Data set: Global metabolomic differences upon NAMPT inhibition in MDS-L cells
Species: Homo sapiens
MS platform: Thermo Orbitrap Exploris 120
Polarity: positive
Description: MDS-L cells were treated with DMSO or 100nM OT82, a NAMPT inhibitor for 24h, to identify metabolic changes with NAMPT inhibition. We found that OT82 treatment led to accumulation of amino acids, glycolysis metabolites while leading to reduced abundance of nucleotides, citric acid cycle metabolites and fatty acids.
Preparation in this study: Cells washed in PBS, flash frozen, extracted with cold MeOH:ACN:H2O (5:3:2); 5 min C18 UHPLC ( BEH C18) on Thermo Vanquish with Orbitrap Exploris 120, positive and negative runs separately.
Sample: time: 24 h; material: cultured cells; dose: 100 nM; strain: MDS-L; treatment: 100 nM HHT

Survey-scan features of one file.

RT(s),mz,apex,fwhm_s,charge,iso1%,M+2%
248,146.961,5.0e4,2,-,-,-
249,78.500,1.3e5,2,-,-,-
249,117.028,1.1e5,2,-,-,-
249,96.011,1.0e5,2,-,-,-
249,193.504,9.2e4,4,-,-,-
249,190.004,9.2e4,11,-,-,-
249,441.189,8.5e4,9,-,-,-
249,270.619,8.4e4,5,-,-,-
249,175.977,6.9e4,17,-,-,-
249,318.792,6.9e4,8,-,-,-
249,94.003,6.5e4,2,-,-,-
249,98.523,5.7e4,3,-,-,-
249,317.900,5.0e4,2,-,-,-
249,103.039,5.0e4,3,-,-,-
249,381.801,4.9e4,4,-,-,-
249,96.961,1.6e5,4,-,-,-
249,112.022,7.3e4,2,-,-,-
249,83.039,6.5e4,4,-,-,-
249,182.496,6.0e4,3,-,-,-
249,129.055,4.3e4,3,-,-,-
249,147.970,4.5e5,11,-,-,-
249,149.988,3.1e5,9,-,-,-
249,177.980,1.0e5,8,-,-,-
249,142.991,8.0e4,10,-,-,-
249,103.956,6.7e4,2,-,-,-
249,201.008,5.2e4,2,-,-,-
250,133.975,1.5e5,5,-,-,-
250,196.994,1.4e5,6,-,-,-
250,115.968,5.2e4,3,-,-,-
250,118.943,4.4e4,3,-,-,-
250,98.016,2.2e5,2,-,-,-
250,331.916,6.8e4,2,-,-,-
250,104.522,6.5e4,3,-,-,-
250,98.537,4.3e4,5,-,-,-
250,119.029,3.3e5,4,-,-,-
250,111.039,2.7e5,6,-,-,-
250,74.060,7.0e4,8,-,-,-
250,104.030,7.0e4,3,-,-,-
250,349.448,6.2e4,5,-,-,-
250,177.972,5.1e4,1,-,-,-
250,355.451,5.0e4,2,-,-,-
250,409.900,4.3e4,2,-,-,-
250,82.022,8.4e4,7,-,-,-
250,119.517,8.2e4,5,-,-,-
250,124.978,7.4e4,8,-,-,-
250,114.516,4.7e4,3,-,-,-
251,258.886,1.0e5,12,-,-,-
251,113.029,9.2e4,2,-,-,-
251,363.790,7.2e4,9,-,-,-
251,69.494,6.4e4,5,-,-,-
251,610.185,4.0e4,2,-,-,-
251,163.491,6.9e4,4,-,-,-
251,301.976,4.9e4,5,-,-,-
251,98.525,4.3e4,10,-,-,-
251,114.073,4.2e4,2,-,-,-
251,350.933,1.1e5,2,-,-,-
251,69.495,9.7e4,3,-,-,-
251,255.232,7.3e4,2,-,-,-
251,114.092,6.5e4,5,-,-,-
251,160.984,6.1e4,2,-,-,-
251,173.978,5.4e4,2,-,-,-
251,158.993,4.8e4,3,-,-,-
251,98.532,4.6e4,3,-,-,-
251,277.905,4.4e4,6,-,-,-
251,166.004,6.6e4,3,-,-,-
251,177.975,6.6e4,5,-,-,-
251,92.523,5.6e4,4,-,-,-
251,169.002,5.2e4,4,-,-,-
251,100.040,5.0e4,1,-,-,-
251,87.506,4.4e4,2,-,-,-
251,159.113,3.8e4,6,-,-,-
251,299.258,3.4e4,3,-,-,-
252,304.892,4.6e5,19,-,-,-
252,97.969,1.1e5,2,-,-,-
252,117.028,9.1e4,6,-,-,-
252,117.935,8.0e4,17,-,-,-
252,187.958,7.4e4,6,-,-,-
252,170.961,6.7e4,4,-,-,-
252,160.965,6.7e4,9,-,-,-
252,190.988,6.4e4,19,-,-,-
252,189.008,6.1e4,7,-,-,-
252,128.019,6.1e4,7,-,-,-
252,179.493,5.8e4,4,-,-,-
252,295.871,5.6e4,5,-,-,-
252,217.034,4.8e4,1,-,-,-
252,150.988,4.5e4,3,-,-,-
252,371.446,4.3e4,2,-,-,-
252,156.966,4.2e5,24,-,-,-
252,143.959,1.6e5,4,-,-,-
252,169.998,1.2e5,20,-,-,-
252,278.897,8.0e4,5,-,-,-
252,106.022,6.9e4,7,-,-,-
252,336.803,6.3e4,8,-,-,-
252,113.029,1.3e5,1,-,-,-
252,306.892,6.6e4,8,-,-,-
252,194.982,4.6e4,3,-,-,-
252,99.056,4.3e4,3,-,-,-
252,107.521,4.1e4,5,-,-,-
252,83.086,3.9e4,3,-,-,-
253,181.996,1.9e5,2,-,-,-
